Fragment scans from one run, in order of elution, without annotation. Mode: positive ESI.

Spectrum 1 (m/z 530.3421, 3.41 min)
306.195/2
311.281/2
319.101/2
375.166/5
410.260/3
431.223/2
442.290/8
443.291/3
530.345/100

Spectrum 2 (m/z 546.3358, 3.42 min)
259.114/4
263.030/7
319.099/32
320.106/5
375.165/100
376.171/20
377.164/7
431.228/34
432.233/9
462.292/6
487.288/14
488.295/4
490.297/4
509.272/20

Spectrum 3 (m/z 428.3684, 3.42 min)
81.039/3
95.055/4
109.073/3
123.092/3
283.252/15
309.268/100
310.272/23
311.276/6
324.318/10
428.369/8

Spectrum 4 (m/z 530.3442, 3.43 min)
292.178/1
306.195/2
375.165/3
384.281/1
410.259/2
428.267/1
442.287/10
443.291/3
460.301/2
530.343/100

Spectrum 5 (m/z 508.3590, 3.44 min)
119.057/5
122.032/7
133.077/7
135.053/4
161.074/23
162.078/6
178.103/100
179.104/10
196.114/13
266.162/34
267.167/5
356.247/9
444.307/22
445.306/8
453.211/9
476.334/24
477.336/14
508.354/4

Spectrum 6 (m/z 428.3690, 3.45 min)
95.055/6
121.075/6
151.051/5
283.254/12
309.269/100
310.273/21
324.314/5
428.367/14

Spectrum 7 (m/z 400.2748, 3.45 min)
115.933/18
132.079/13
146.091/6
159.093/5
235.072/5
283.250/28
284.253/9
297.269/29
318.967/5
400.276/100

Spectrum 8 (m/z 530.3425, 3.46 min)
164.085/1
263.031/1
375.167/3
376.168/1
384.279/2
410.262/2
428.271/1
442.288/9
443.291/3
460.300/1
500.330/1
527.297/1
530.344/100

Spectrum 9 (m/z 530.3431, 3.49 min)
311.284/1
319.098/3
375.164/8
376.169/2
384.282/2
410.257/2
428.271/1
431.230/3
442.286/8
443.289/2
460.294/1
530.342/100

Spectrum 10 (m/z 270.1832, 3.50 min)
158.049/28
172.066/100
173.068/8
270.183/61

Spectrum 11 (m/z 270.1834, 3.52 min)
158.050/27
172.066/100
173.069/8
270.182/46

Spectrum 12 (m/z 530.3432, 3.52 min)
263.038/3
319.105/6
375.163/11
431.233/6
442.288/10
443.288/3
487.292/3
530.344/100

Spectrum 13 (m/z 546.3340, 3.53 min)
263.034/5
319.099/27
320.101/7
375.164/100
376.168/17
377.164/3
431.229/30
432.232/9
487.295/6
488.290/3
509.274/11

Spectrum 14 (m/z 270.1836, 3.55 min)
145.053/4
155.038/3
158.050/32
172.066/100
173.069/16
191.089/4
270.184/51

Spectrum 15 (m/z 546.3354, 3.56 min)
263.033/8
319.099/29
320.102/4
375.165/100
376.169/26
377.173/3
393.176/4
431.227/30
432.227/6
487.298/11
493.998/4
509.279/14

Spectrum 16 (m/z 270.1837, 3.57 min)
158.049/31
171.056/5
172.066/100
173.069/6
270.184/57

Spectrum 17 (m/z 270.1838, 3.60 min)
158.049/26
172.066/100
173.069/10
270.184/51

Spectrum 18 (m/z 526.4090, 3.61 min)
102.062/15
123.092/11
255.217/39
272.249/5
312.279/100
313.284/23
319.098/12
338.298/7
375.163/13
526.411/17

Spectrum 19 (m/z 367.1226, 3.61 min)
116.027/9
135.092/3
148.002/41
149.996/4
165.049/5
166.058/6
218.081/13
219.088/100
220.091/18
284.284/5

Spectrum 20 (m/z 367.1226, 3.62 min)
116.026/5
148.002/47
149.005/3
166.055/5
218.079/24
219.088/100
220.091/11
261.054/4

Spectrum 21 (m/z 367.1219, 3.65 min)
87.990/4
116.026/5
148.002/42
149.998/3
218.080/16
219.088/100
220.090/15

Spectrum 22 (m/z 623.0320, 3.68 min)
269.925/4
289.932/6
290.916/4
331.944/11
351.952/7
353.947/4
373.957/4
393.964/21
413.971/13
415.967/13
455.983/19
457.981/5
475.990/19
477.986/34
540.004/91
541.007/11
558.015/28
623.031/100

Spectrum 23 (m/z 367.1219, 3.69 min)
87.990/4
116.027/4
148.001/45
149.006/3
218.079/10
219.088/100
220.091/12
251.060/5

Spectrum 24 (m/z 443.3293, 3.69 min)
151.049/4
255.114/4
283.252/10
340.310/9
440.408/4
441.411/7
443.329/100

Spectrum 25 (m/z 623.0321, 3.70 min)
125.966/4
289.932/6
290.916/5
331.945/12
351.952/8
373.959/4
393.965/20
395.960/4
413.972/12
415.967/13
455.983/17
457.980/5
475.990/21
477.986/36
540.005/96
541.007/10
558.016/29
623.032/100

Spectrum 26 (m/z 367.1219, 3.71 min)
116.026/4
148.003/39
174.015/4
218.080/14
219.088/100
220.091/17
251.063/3

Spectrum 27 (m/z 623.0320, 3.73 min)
125.966/4
289.932/7
290.916/4
331.944/10
351.952/9
353.949/4
373.959/4
393.965/22
413.972/12
415.967/13
455.984/18
457.979/6
475.990/21
477.986/34
540.004/88
541.007/10
558.016/28
623.032/100

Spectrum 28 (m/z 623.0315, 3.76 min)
289.932/5
331.944/11
351.952/7
393.965/16
413.970/11
415.967/11
455.983/16
457.979/5
475.990/17
477.986/32
540.005/79
541.006/9
558.015/25
623.031/100

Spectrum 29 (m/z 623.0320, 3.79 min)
289.932/4
291.929/4
331.944/9
333.940/4
351.952/6
353.948/4
393.963/16
413.971/10
415.968/11
455.983/15
457.979/5
475.990/17
477.986/33
478.986/4
540.004/84
541.007/8
558.016/26
623.032/100

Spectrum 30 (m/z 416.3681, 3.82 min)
88.044/4
114.065/7
132.077/77
133.080/6
150.090/8
311.284/100
312.288/22
416.367/30

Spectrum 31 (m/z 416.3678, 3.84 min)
88.044/5
114.064/11
132.077/82
133.080/6
150.089/7
311.284/100
312.288/22
313.292/3
416.368/24

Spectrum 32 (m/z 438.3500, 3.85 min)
132.077/53
133.080/11
135.093/5
165.071/10
438.350/100

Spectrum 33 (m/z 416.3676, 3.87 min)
88.045/7
114.064/8
132.077/88
133.080/7
150.089/6
311.284/100
312.288/27
313.289/4
416.369/25

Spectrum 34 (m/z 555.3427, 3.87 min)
133.061/1
373.222/1
483.246/2
484.253/1
485.258/1
516.246/3
517.245/1
518.264/1
555.343/100

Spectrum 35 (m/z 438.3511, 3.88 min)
132.077/49
135.095/7
165.071/9
438.350/100

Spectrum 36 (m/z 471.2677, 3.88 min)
311.284/10
469.355/6
471.268/100

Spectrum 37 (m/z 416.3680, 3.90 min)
88.044/5
114.064/9
132.077/76
133.080/9
150.090/7
311.284/100
312.287/24
416.368/26

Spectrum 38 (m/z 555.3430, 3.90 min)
89.029/1
116.025/1
219.086/1
483.246/1
484.249/1
516.249/5
517.252/1
555.342/100

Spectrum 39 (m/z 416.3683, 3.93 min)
88.045/6
114.063/10
132.077/81
133.081/8
150.090/7
311.285/100
312.287/19
313.291/3
416.366/31

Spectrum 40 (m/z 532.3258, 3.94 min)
102.063/9
243.161/18
311.285/100
312.288/26
313.291/3
336.224/10
408.342/6
532.328/21

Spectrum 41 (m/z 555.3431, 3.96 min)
182.056/1
483.248/2
484.248/2
516.246/3
517.244/1
555.343/100

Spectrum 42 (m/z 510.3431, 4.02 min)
95.056/3
164.108/3
311.284/100
312.288/19
507.268/34
508.274/19

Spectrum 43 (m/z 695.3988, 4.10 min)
160.060/1
255.109/1
265.128/2
279.144/5
311.285/5
400.269/1
439.225/17
440.234/3
521.308/3
522.306/1
633.401/1
693.356/1
693.405/1
695.398/100

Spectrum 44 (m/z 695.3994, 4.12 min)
123.016/1
263.074/1
265.126/1
279.144/5
311.283/1
312.286/1
439.225/14
440.230/3
521.307/3
522.313/2
693.423/1
695.398/100

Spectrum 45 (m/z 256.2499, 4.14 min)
74.026/1
74.063/1
86.028/1
88.045/8
95.058/1
97.073/1
100.046/1
102.062/11
116.080/4
130.098/2
144.114/2
158.131/2
172.148/1
186.166/1
200.184/1
212.219/1
214.199/1
256.250/100

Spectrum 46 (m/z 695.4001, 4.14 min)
279.144/7
311.284/2
439.225/10
440.228/3
695.399/100

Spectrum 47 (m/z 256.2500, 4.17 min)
69.035/1
74.026/1
83.054/1
88.045/11
89.048/1
97.035/1
97.072/1
100.047/1
102.063/10
116.080/3
130.098/2
144.115/2
158.132/2
172.150/1
186.165/1
200.182/1
214.198/1
256.250/100

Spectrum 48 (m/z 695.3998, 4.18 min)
279.144/6
311.284/7
439.224/16
440.224/7
695.397/100

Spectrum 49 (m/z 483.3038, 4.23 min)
142.915/14
338.187/7
481.250/5
481.320/7
483.306/100

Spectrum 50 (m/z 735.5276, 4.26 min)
400.266/4
735.524/100

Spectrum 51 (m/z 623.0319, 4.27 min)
289.932/7
291.927/4
331.944/11
351.952/7
373.958/4
393.963/20
395.961/4
413.972/12
415.966/13
455.984/18
457.979/5
475.990/18
477.985/33
478.984/4
540.004/85
541.006/9
558.014/29
623.032/100

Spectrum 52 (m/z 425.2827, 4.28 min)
311.285/100
312.286/17
422.365/4
423.194/4
425.282/82

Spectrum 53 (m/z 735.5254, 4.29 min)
220.162/2
735.525/100

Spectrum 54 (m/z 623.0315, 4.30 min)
289.932/5
290.914/4
331.944/11
333.940/4
351.952/8
353.948/4
393.964/20
413.970/12
415.968/13
455.983/16
457.979/5
475.990/19
477.986/34
540.004/86
541.008/9
558.015/27
559.021/4
623.032/100

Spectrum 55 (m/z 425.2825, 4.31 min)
109.075/4
177.071/4
311.285/46
425.281/100

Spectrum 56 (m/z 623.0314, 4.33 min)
125.966/4
269.924/4
289.932/7
331.945/13
351.952/8
373.955/4
393.964/22
413.972/13
415.967/13
455.983/18
457.978/6
475.989/21
477.985/36
478.984/5
540.004/92
541.008/10
558.015/30
623.032/100

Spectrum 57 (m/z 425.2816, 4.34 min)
151.053/6
189.147/5
311.283/29
312.291/7
315.104/7
367.217/7
425.281/100

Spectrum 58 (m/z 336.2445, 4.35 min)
95.055/9
109.071/4
116.044/6
150.068/6
195.073/7
224.112/100
225.112/9
256.251/8
336.244/42

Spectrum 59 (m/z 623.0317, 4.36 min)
289.932/6
331.944/9
351.952/6
353.947/4
373.956/4
393.964/17
413.972/10
415.968/11
455.984/15
457.980/5
475.990/18
477.986/33
540.004/79
541.008/9
558.016/23
623.032/100

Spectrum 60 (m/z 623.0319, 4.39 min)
289.932/6
331.944/10
351.951/7
353.947/4
393.964/14
413.972/11
415.966/10
455.983/16
457.979/5
475.990/15
477.986/32
540.004/82
541.007/9
558.015/26
623.032/100

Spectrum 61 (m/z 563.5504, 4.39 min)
83.054/6
95.055/5
97.072/12
100.045/6
109.074/6
114.064/9
121.075/9
125.070/9
128.082/6
135.093/8
139.089/6
149.109/10
247.227/28
248.230/6
265.239/21
266.241/5
282.267/100
283.270/20

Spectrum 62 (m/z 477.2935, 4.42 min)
123.017/4
344.161/17
345.163/9
362.171/10
363.178/6
475.297/6
475.331/4
475.375/4
477.296/100

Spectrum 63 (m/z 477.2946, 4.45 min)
148.002/4
168.061/6
197.057/5
344.157/11
345.161/5
362.169/10
363.174/4
475.338/4
475.385/8
477.295/100

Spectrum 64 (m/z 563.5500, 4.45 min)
83.054/5
95.055/7
97.071/8
109.072/5
111.052/7
114.063/9
121.074/9
128.081/6
135.093/8
149.109/9
163.126/5
170.131/6
198.167/5
226.198/5
247.227/21
265.238/23
282.267/100
283.269/18

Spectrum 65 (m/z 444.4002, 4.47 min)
311.284/100
312.287/23
325.300/10
444.400/10

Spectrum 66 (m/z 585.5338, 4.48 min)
250.054/3
304.250/100
305.255/20
558.011/6

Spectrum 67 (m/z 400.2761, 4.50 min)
115.931/8
123.091/6
139.053/5
151.051/6
311.287/7
400.275/100

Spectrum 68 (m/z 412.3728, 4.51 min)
125.069/4
137.036/4
311.285/100
312.288/22
313.291/3
337.194/4
412.371/12

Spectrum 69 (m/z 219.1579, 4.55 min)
91.023/10
105.042/13
117.041/6
121.075/24
128.036/8
133.077/30
143.050/14
145.077/10
147.065/7
149.072/6
161.075/7
161.110/19
170.086/10
187.093/12
188.098/11
203.125/100
204.129/15
219.158/86

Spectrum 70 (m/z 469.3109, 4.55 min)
102.062/4
165.069/3
219.157/8
311.285/16
337.193/2
368.346/13
369.348/5
414.170/2
415.174/3
416.169/4
469.310/100

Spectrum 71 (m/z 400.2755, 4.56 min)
153.033/11
171.117/7
283.249/4
311.283/8
400.276/100

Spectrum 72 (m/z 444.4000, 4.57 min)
311.284/100
312.288/24
444.399/10

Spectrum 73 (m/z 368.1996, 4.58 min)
116.026/4
150.018/8
203.126/12
219.158/100
220.161/15

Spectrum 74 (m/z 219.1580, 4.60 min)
105.041/14
119.058/24
121.075/25
133.076/24
145.079/18
147.056/7
147.094/9
160.104/8
161.075/10
161.111/17
170.088/7
173.075/7
175.127/10
187.092/8
188.100/8
203.125/100
204.127/11
219.158/85

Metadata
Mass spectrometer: impact HD
Run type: pooled QC
Project: Moorena bouillonii extracts
Keywords: Cyanobacterium, Moorena bouillonii
Repository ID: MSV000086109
